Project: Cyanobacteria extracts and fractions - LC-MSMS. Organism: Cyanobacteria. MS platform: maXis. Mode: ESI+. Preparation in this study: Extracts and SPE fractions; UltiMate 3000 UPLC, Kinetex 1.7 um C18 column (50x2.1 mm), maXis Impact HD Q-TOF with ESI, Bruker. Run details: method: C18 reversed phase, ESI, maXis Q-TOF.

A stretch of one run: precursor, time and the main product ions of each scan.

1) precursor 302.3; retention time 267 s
(84.9; 11) (88.0; 5) (106.1; 10) (192.9; 5) (240.3; 6)
(284.3; 7) (302.3; 100)

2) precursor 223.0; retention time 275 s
(84.9; 8) (91.0; 5) (133.0; 4) (140.9; 5) (149.0; 6)
(158.9; 4) (169.0; 5) (170.0; 5) (179.0; 4) (181.0; 8)
(189.0; 7) (191.0; 57) (192.0; 11) (193.0; 6) (197.0; 9)
(207.0; 68) (208.0; 8) (209.0; 100) (210.0; 11) (211.0; 8)

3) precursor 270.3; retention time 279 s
(102.1; 2) (184.2; 2) (186.2; 33) (187.2; 2) (270.3; 100)

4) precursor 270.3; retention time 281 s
(102.1; 3) (184.2; 3) (186.2; 30) (187.2; 3) (270.3; 100)

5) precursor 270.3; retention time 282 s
(84.9; 2) (85.1; 2) (98.0; 2) (102.1; 4) (114.1; 1)
(132.9; 1) (150.9; 1) (156.2; 1) (158.0; 1) (158.2; 4)
(158.9; 1) (184.2; 5) (186.2; 29) (187.2; 4) (206.9; 1)
(226.2; 1) (270.3; 100)

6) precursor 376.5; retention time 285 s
(255.2; 100) (256.2; 16) (339.2; 5) (374.3; 12)

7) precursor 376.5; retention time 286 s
(131.0; 8) (160.9; 5) (162.9; 6) (188.9; 6) (255.2; 100)
(256.2; 24) (374.3; 11)

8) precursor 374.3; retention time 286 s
(131.0; 6) (149.0; 7) (156.1; 6) (167.0; 6) (247.9; 9)
(255.2; 100) (256.2; 14) (267.5; 6) (271.9; 10) (279.5; 5)
(297.5; 16) (299.5; 5) (306.5; 7) (307.5; 7) (312.9; 6)
(317.5; 5) (328.5; 7) (332.9; 6) (374.0; 6) (374.3; 8)

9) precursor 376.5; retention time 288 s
(102.1; 5) (131.0; 7) (136.1; 5) (149.0; 6) (162.9; 6)
(167.0; 7) (188.9; 6) (255.2; 100) (256.2; 7) (257.2; 5)
(265.5; 5) (270.5; 7) (310.5; 6) (374.3; 10)

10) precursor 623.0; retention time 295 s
(269.9; 4) (289.9; 5) (291.9; 4) (331.9; 10) (352.0; 8)
(394.0; 20) (396.0; 4) (414.0; 13) (416.0; 12) (456.0; 19)
(458.0; 6) (476.0; 20) (478.0; 36) (479.0; 4) (540.0; 89)
(541.0; 10) (558.0; 27) (623.0; 100)

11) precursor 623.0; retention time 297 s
(287.9; 4) (289.9; 6) (331.9; 11) (333.9; 4) (352.0; 7)
(353.9; 5) (374.0; 5) (394.0; 21) (414.0; 13) (416.0; 11)
(456.0; 19) (458.0; 5) (476.0; 19) (478.0; 37) (540.0; 88)
(541.0; 11) (558.0; 27) (623.0; 100)

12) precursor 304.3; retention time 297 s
(91.0; 89) (92.0; 11) (212.2; 100) (213.2; 23) (304.3; 95)

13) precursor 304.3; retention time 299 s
(84.9; 7) (91.0; 100) (92.0; 10) (121.1; 4) (131.0; 6)
(133.1; 4) (136.9; 4) (145.1; 5) (151.0; 6) (163.0; 4)
(201.7; 4) (203.0; 4) (212.2; 100) (213.2; 15) (302.3; 11)
(304.3; 87)

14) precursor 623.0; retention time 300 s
(289.9; 5) (331.9; 11) (352.0; 8) (394.0; 19) (414.0; 13)
(416.0; 11) (456.0; 17) (458.0; 5) (476.0; 20) (478.0; 31)
(540.0; 80) (541.0; 10) (558.0; 29) (559.0; 4) (623.0; 100)

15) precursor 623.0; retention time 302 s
(269.9; 4) (289.9; 5) (290.9; 5) (331.9; 11) (333.9; 4)
(352.0; 6) (353.9; 5) (394.0; 22) (396.0; 4) (414.0; 13)
(416.0; 11) (456.0; 20) (458.0; 6) (476.0; 20) (478.0; 35)
(479.0; 4) (540.0; 89) (541.0; 12) (558.0; 32) (623.0; 100)

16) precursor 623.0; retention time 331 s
(269.9; 5) (289.9; 6) (291.9; 4) (331.9; 9) (352.0; 7)
(353.9; 4) (374.0; 4) (394.0; 21) (396.0; 4) (414.0; 14)
(416.0; 13) (456.0; 19) (458.0; 5) (476.0; 20) (478.0; 32)
(540.0; 90) (541.0; 13) (558.0; 29) (623.0; 100)

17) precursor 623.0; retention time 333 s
(287.9; 4) (289.9; 8) (290.9; 5) (291.9; 4) (331.9; 11)
(351.9; 9) (353.9; 4) (394.0; 18) (414.0; 11) (416.0; 12)
(456.0; 18) (458.0; 5) (476.0; 18) (478.0; 31) (479.0; 4)
(540.0; 87) (541.0; 13) (558.0; 27) (623.0; 100)

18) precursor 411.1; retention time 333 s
(292.9; 3) (409.2; 3) (411.1; 100) (411.4; 4)

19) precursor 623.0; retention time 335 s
(289.9; 5) (331.9; 7) (352.0; 7) (353.9; 4) (394.0; 17)
(414.0; 12) (416.0; 12) (456.0; 18) (458.0; 5) (476.0; 16)
(478.0; 32) (540.0; 80) (541.0; 9) (558.0; 24) (623.0; 100)

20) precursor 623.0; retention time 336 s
(290.9; 4) (331.9; 10) (352.0; 7) (353.9; 4) (374.0; 4)
(394.0; 18) (396.0; 4) (414.0; 10) (416.0; 12) (456.0; 17)
(458.0; 5) (476.0; 16) (478.0; 31) (540.0; 83) (541.0; 11)
(558.0; 25) (623.0; 100)

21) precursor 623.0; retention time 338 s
(289.9; 6) (329.9; 4) (331.9; 8) (352.0; 6) (353.9; 4)
(394.0; 18) (414.0; 14) (416.0; 12) (456.0; 15) (458.0; 5)
(476.0; 19) (478.0; 31) (540.0; 83) (541.0; 9) (558.0; 28)
(623.0; 100)

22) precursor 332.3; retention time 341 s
(91.0; 64) (92.0; 4) (131.1; 4) (240.3; 83) (241.3; 27)
(332.3; 100)

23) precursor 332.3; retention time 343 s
(91.0; 63) (92.0; 11) (240.3; 100) (241.3; 11) (332.3; 72)

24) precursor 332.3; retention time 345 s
(91.0; 83) (119.1; 10) (128.9; 5) (131.0; 5) (158.9; 9)
(161.1; 6) (162.9; 5) (215.1; 5) (240.3; 100) (241.3; 24)
(332.3; 92)

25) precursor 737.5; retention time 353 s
(386.9; 4) (644.0; 12) (737.5; 100)

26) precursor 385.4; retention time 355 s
(144.9; 6) (272.9; 5) (297.3; 14) (324.3; 100) (325.3; 20)
(385.3; 7)

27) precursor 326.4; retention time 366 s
(186.2; 13) (187.2; 4) (282.3; 4) (324.3; 5) (326.4; 100)

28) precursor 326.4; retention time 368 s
(186.2; 21) (187.1; 5) (245.1; 5) (280.9; 7) (326.4; 100)

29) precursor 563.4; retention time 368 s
(294.9; 7) (357.2; 6) (560.1; 8) (560.9; 5) (561.1; 15)
(561.4; 11) (563.1; 5) (563.4; 100)

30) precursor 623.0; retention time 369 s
(289.9; 4) (331.9; 8) (351.9; 7) (353.9; 4) (374.0; 4)
(394.0; 18) (414.0; 12) (416.0; 11) (456.0; 15) (458.0; 4)
(476.0; 18) (478.0; 30) (540.0; 85) (541.0; 10) (558.0; 29)
(623.0; 100)

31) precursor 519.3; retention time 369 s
(133.0; 5) (516.3; 4) (519.3; 100)

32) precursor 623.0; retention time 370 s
(289.9; 5) (290.9; 4) (331.9; 9) (352.0; 8) (353.9; 4)
(374.0; 4) (394.0; 18) (396.0; 4) (414.0; 11) (416.0; 11)
(456.0; 16) (458.0; 4) (476.0; 17) (478.0; 32) (540.0; 83)
(541.0; 10) (558.0; 27) (623.0; 100)

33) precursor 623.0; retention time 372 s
(269.9; 5) (287.9; 5) (289.9; 6) (291.9; 5) (311.9; 4)
(329.9; 4) (331.9; 13) (352.0; 8) (353.9; 4) (374.0; 4)
(394.0; 20) (396.0; 5) (414.0; 14) (416.0; 14) (456.0; 16)
(458.0; 6) (476.0; 21) (478.0; 35) (540.0; 83) (541.0; 10)
(558.0; 29) (623.0; 100)

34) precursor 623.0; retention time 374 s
(289.9; 5) (331.9; 11) (352.0; 8) (394.0; 18) (414.0; 11)
(416.0; 13) (456.0; 16) (458.0; 5) (476.0; 18) (478.0; 29)
(479.0; 4) (540.0; 92) (541.0; 9) (558.0; 28) (623.0; 100)

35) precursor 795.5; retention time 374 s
(158.9; 2) (706.0; 2) (795.5; 100)

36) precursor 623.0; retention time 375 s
(269.9; 4) (289.9; 5) (290.9; 4) (331.9; 9) (351.9; 7)
(353.9; 4) (374.0; 4) (394.0; 18) (414.0; 11) (416.0; 9)
(456.0; 14) (458.0; 5) (476.0; 18) (478.0; 33) (540.0; 79)
(541.0; 8) (558.0; 27) (623.0; 100)

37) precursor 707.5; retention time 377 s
(366.9; 5) (434.9; 5) (458.9; 3) (644.0; 4) (707.5; 100)

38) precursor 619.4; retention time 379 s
(126.0; 4) (287.9; 4) (289.9; 5) (331.9; 12) (352.0; 8)
(353.9; 5) (394.0; 23) (414.0; 15) (416.0; 11) (456.0; 20)
(458.0; 6) (476.0; 21) (478.0; 36) (540.0; 100) (541.0; 10)
(558.0; 33) (619.4; 27)

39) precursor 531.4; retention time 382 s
(194.9; 3) (262.9; 5) (274.9; 3) (324.9; 4) (529.3; 12)
(531.4; 100)

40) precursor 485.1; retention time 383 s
(194.9; 3) (210.9; 2) (220.9; 3) (226.9; 3) (485.1; 100)
(485.2; 4)

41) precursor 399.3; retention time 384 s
(283.2; 2) (311.3; 47) (312.3; 11) (324.3; 4) (399.3; 100)

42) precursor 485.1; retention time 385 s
(225.0; 1) (300.1; 1) (301.0; 1) (485.1; 100)

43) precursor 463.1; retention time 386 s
(73.0; 5) (149.0; 8) (167.0; 5) (207.0; 21) (208.0; 4)
(223.0; 63) (224.0; 11) (225.0; 93) (226.0; 21) (227.0; 11)
(267.0; 8) (281.0; 38) (282.0; 9) (283.0; 8) (285.0; 14)
(286.0; 5) (297.1; 5) (299.0; 100) (300.0; 32) (301.0; 17)
(355.1; 7) (356.1; 4)

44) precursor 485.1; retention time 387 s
(104.1; 1) (485.1; 100) (485.2; 2)

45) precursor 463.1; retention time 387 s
(73.0; 8) (82.9; 5) (149.0; 7) (167.0; 11) (207.0; 21)
(208.0; 6) (210.0; 6) (223.0; 49) (224.0; 9) (225.0; 86)
(226.0; 24) (227.0; 7) (243.0; 5) (262.9; 5) (267.0; 8)
(281.0; 42) (282.0; 10) (283.0; 12) (285.0; 20) (287.0; 6)
(299.0; 100) (300.1; 40) (301.0; 16) (302.1; 7) (355.1; 8)
(356.1; 10)

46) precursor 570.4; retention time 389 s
(80.9; 5) (226.9; 4) (366.9; 11) (570.4; 100)

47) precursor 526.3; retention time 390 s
(194.9; 2) (252.9; 2) (262.9; 4) (277.1; 2) (320.9; 2)
(523.3; 2) (523.8; 2) (524.3; 3) (526.3; 100)

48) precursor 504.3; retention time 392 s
(298.9; 4) (441.6; 3) (485.2; 3) (501.8; 4) (504.3; 100)

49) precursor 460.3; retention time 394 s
(89.0; 6) (198.9; 4) (223.0; 6) (225.0; 5) (274.9; 6)
(299.0; 6) (401.2; 5) (457.3; 8) (460.3; 100)

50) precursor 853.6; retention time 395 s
(226.9; 2) (853.6; 100)

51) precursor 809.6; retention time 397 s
(89.0; 3) (200.9; 2) (353.3; 2) (809.6; 100) (809.8; 1)
